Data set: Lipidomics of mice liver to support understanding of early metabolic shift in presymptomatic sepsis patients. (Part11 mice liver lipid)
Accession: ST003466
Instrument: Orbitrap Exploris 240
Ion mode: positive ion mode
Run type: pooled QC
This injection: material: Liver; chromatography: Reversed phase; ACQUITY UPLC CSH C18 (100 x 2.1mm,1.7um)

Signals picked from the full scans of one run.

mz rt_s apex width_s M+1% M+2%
1073.189 790 1.1e7 4 106 58
1093.236 790 9.8e6 4 88 -
1099.321 790 9.0e6 4 - -
814.633 790 9.0e6 7 63 17
203.086 790 8.0e6 4 - -
355.070 790 7.8e6 5 22 -
359.029 790 7.1e6 4 34 18
1113.333 790 6.7e6 5 - -
1072.308 791 2.0e9 4 101 99
1128.370 791 8.8e7 5 109 104
202.078 791 3.5e7 4 9 -
1073.155 791 1.4e7 4 102 62
1073.461 791 1.3e7 4 107 63
1095.235 791 1.1e7 4 55 29
1038.271 791 1.0e7 4 96 -
1073.429 791 9.5e6 4 63 50
1037.270 791 8.5e6 4 - -
299.062 791 7.7e6 4 - -
1136.253 791 7.1e6 10 - -
285.010 791 5.8e6 4 - -
268.979 791 5.0e6 5 - -
1074.502 791 4.9e6 6 - -
968.211 792 8.8e6 5 90 57
967.211 792 8.4e6 4 - -
636.556 793 7.1e7 4 44 12
984.237 793 4.4e7 9 96 86
1040.301 793 3.0e7 4 88 83
1012.267 793 7.9e6 9 90 74
1059.256 793 7.4e6 5 85 50
1058.254 793 6.8e6 5 - -
848.272 793 1.0e8 4 82 70
641.512 793 3.3e7 5 49 10
657.485 793 9.5e6 4 44 15
664.588 793 5.9e6 4 42 -
774.253 797 8.0e6 4 76 61
908.238 802 6.6e6 4 86 74
1044.204 802 2.9e7 5 97 92
1100.267 802 1.3e7 5 101 104
1134.254 803 2.1e7 6 104 104
1072.234 803 7.2e6 5 101 95
1194.221 804 7.3e6 20 108 -
1190.316 804 6.7e6 6 - -
744.206 804 1.0e7 4 71 61
1197.220 804 6.0e6 20 65 35
924.270 805 1.3e7 3 90 75
984.237 809 8.4e7 4 96 88
1040.298 809 2.0e7 4 98 87
786.307 809 1.8e7 4 75 56
1012.267 809 1.7e7 4 92 83
1026.283 809 8.6e6 4 91 88
990.183 809 6.9e6 4 99 69
989.189 809 6.6e6 4 - -
1005.166 809 5.4e6 5 89 95
967.212 809 4.6e6 4 85 84
924.270 812 7.3e7 4 86 78
952.301 812 1.4e7 3 88 74
817.193 812 5.0e6 4 - -
966.317 814 5.6e8 3 93 83
1022.380 814 2.2e7 3 86 79
994.348 814 1.3e7 3 90 79
1008.362 814 5.8e6 3 75 59
982.258 814 2.9e7 3 98 -
1038.319 814 5.8e6 3 100 -
892.297 815 5.0e6 3 75 60
813.684 815 6.0e7 5 54 18
835.666 815 6.6e6 5 - -
836.670 815 6.0e6 4 25 -
1146.327 816 1.7e9 3 109 -
1202.389 816 1.2e8 4 119 107
1174.356 816 4.4e7 4 117 103
202.078 816 2.9e7 4 12 -
1188.370 816 1.8e7 4 109 98
1148.191 816 9.3e6 3 - -
1147.458 816 8.8e6 3 99 -
1112.290 816 7.1e6 3 103 71
359.028 816 6.7e6 5 30 -
299.062 816 6.5e6 4 - -
1111.288 816 6.4e6 3 - -
203.086 817 7.1e6 4 - -
1167.255 817 6.9e6 4 104 -
355.070 817 6.1e6 4 25 23
1173.340 817 6.0e6 4 - -
1150.492 817 5.3e6 3 - -
809.651 817 5.0e6 5 44 -
1146.544 817 4.9e6 3 - -
1148.542 817 4.6e6 3 - -
787.669 818 4.2e7 5 47 13
1252.283 818 7.3e6 6 50 29
1187.352 818 4.6e6 5 - -
924.270 818 2.3e7 5 81 78
1250.283 818 4.8e6 10 110 -
758.222 819 4.2e7 4 73 58
1134.254 819 2.0e7 5 111 108
814.284 819 4.7e6 3 75 67
1190.310 819 1.1e7 4 111 -
591.496 819 8.3e6 3 35 -
684.239 820 7.5e6 4 63 57
742.281 821 1.1e7 3 72 54
1386.193 821 7.7e6 6 136 -
612.556 822 1.7e7 4 39 9
617.512 822 1.7e7 4 40 9
633.486 822 5.4e6 4 46 12
662.572 823 1.5e7 4 46 12
667.527 823 1.1e7 4 45 12
922.291 824 8.9e7 4 91 -
1352.206 824 9.5e6 3 131 -
1296.144 824 8.4e6 4 124 -
638.572 825 2.1e7 5 42 12
643.527 825 1.4e7 5 47 10
980.333 825 6.8e6 4 82 74
926.271 826 4.8e7 6 56 30
952.301 826 9.6e6 4 92 74
1058.256 827 5.8e6 7 101 96
620.598 829 6.0e6 4 49 15
1176.210 830 3.5e7 5 111 -
1236.177 830 3.3e7 8 114 -
1075.288 830 1.7e7 3 93 65
1292.239 830 1.7e7 5 119 -
1232.273 830 1.4e7 5 119 -
1086.160 830 7.7e6 4 106 105
1264.206 830 6.9e6 5 118 -
1279.224 830 5.4e6 4 96 66
664.588 831 5.2e6 4 44 -
1026.193 832 5.4e7 3 100 97
1082.255 833 5.4e6 4 94 89
646.614 833 9.1e6 4 48 13
668.595 833 5.3e6 4 48 -
1074.287 835 1.8e7 5 89 108
1130.349 835 1.1e7 5 98 90
1220.346 836 1.3e9 4 114 -
1276.408 836 9.3e7 4 126 -
1248.374 836 3.4e7 4 105 -
202.078 836 2.6e7 5 10 -
1263.389 836 1.6e7 4 92 73
1262.388 836 1.3e7 4 - -
1221.493 836 8.6e6 3 81 55
1222.196 836 8.5e6 4 127 -
1241.274 836 7.1e6 4 107 -
1174.304 836 6.6e6 3 41 45
1221.198 836 6.1e6 4 180 -
1116.243 836 5.8e6 3 83 89
1223.196 836 5.8e6 4 125 -
359.028 836 5.3e6 5 21 -
1247.358 836 5.3e6 4 - -
1261.374 836 4.9e6 4 - -
203.086 836 4.7e6 5 - -
1172.305 836 4.5e6 3 107 -
1190.315 836 1.1e7 5 104 101
1136.253 836 1.1e7 5 - -
801.684 836 6.9e6 5 58 21
1186.311 836 6.0e6 4 59 70
1312.195 836 4.6e6 4 57 44
1292.239 838 1.0e7 3 - -
1382.290 838 5.2e6 8 122 -
1040.336 838 3.9e8 3 98 91
1096.399 838 1.9e7 3 103 94
1327.227 838 1.4e7 21 120 -
1293.241 838 1.4e7 3 106 -
1237.177 838 1.3e7 4 105 79
1236.176 838 1.1e7 4 - -
1068.366 838 8.7e6 3 85 87
737.546 838 7.2e6 58 - -
818.225 838 6.4e6 4 80 70
1114.343 838 4.5e6 4 - -
1056.276 839 1.6e7 4 104 95
860.326 840 1.7e7 3 81 67
1176.210 841 8.6e7 5 113 -
1232.273 842 2.2e7 5 117 -
1131.350 842 7.7e6 5 - -
1204.239 842 7.7e6 5 101 86
1218.256 842 5.0e6 4 107 -
1074.287 842 1.8e7 5 96 94
1116.243 846 6.7e7 4 109 -
1172.305 846 1.4e7 4 116 107
1144.272 846 6.2e6 4 97 91
1326.228 847 1.2e7 10 - -
1329.226 847 1.2e7 21 75 39
1207.300 847 7.7e6 3 97 70
1206.302 847 5.9e6 3 - -
996.309 848 4.8e7 4 93 88
1176.210 849 5.3e7 4 111 -
1232.273 849 1.9e7 4 116 -
1204.237 849 6.8e6 3 102 88
1224.303 849 4.5e6 3 108 -
832.240 849 2.1e7 4 83 66
736.543 850 1.4e7 61 - -
966.226 851 2.6e7 4 85 84
816.300 851 8.0e6 3 65 55
1294.365 852 9.1e8 3 122 -
1350.427 852 8.5e7 3 133 -
1322.396 852 2.1e7 4 110 -
202.078 852 1.6e7 4 10 -
1336.405 852 1.1e7 5 126 -
1295.568 852 8.1e6 3 99 -
1295.164 852 7.4e6 4 107 74
1316.293 852 6.9e6 3 123 68
1295.204 852 6.4e6 4 107 78
1294.568 852 5.5e6 3 - -
1294.162 852 5.4e6 3 - -
1261.331 852 5.0e6 3 65 56
